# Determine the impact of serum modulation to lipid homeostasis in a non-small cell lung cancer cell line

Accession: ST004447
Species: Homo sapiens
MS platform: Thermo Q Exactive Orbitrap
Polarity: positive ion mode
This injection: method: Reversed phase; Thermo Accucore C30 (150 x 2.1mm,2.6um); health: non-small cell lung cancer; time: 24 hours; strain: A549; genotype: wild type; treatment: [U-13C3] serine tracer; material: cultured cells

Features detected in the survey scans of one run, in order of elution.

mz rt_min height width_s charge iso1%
297.130 2.18 8.0e5 19 - -
311.089 2.18 6.0e5 23 - -
272.149 2.18 5.8e5 25 - -
281.135 2.18 5.1e5 19 - -
293.135 2.18 4.5e5 20 - -
269.136 2.18 4.5e5 19 - -
332.170 2.18 3.6e5 23 - -
251.125 2.18 3.5e5 19 - -
281.099 2.18 3.3e5 18 - -
381.151 2.18 3.0e5 19 - -
329.156 2.18 3.0e5 20 - -
307.115 2.18 3.0e5 17 - -
286.164 2.18 2.9e5 25 - -
271.114 2.18 2.7e5 23 - -
215.125 2.18 2.7e5 20 - -
367.136 2.18 2.2e5 19 - -
427.193 2.18 2.2e5 21 - -
413.177 2.18 1.9e5 22 - -
293.099 2.18 1.6e5 15 - -
519.241 2.18 1.6e5 22 - -
237.109 2.18 1.5e5 21 - -
249.109 2.18 1.2e5 11 - -
305.156 2.18 1.2e5 8 - -
333.130 2.18 1.1e5 13 - -
229.107 2.18 9.7e4 8 - -
387.235 2.18 9.7e4 13 - -
379.115 2.18 9.6e4 5 - -
335.146 2.19 4.6e5 19 - -
351.141 2.19 4.5e5 19 - -
645.272 2.19 2.5e5 25 - -
239.127 2.19 2.0e5 6 - -
362.180 2.19 2.0e5 25 - -
313.125 2.19 1.6e5 18 - -
354.160 2.19 1.5e5 18 - -
338.165 2.19 1.3e5 18 - -
356.176 2.19 1.1e5 9 - -
467.188 2.19 9.5e4 6 - -
363.141 2.20 2.3e5 18 - -
267.156 2.20 1.8e5 18 - -
465.209 2.20 1.6e5 20 - -
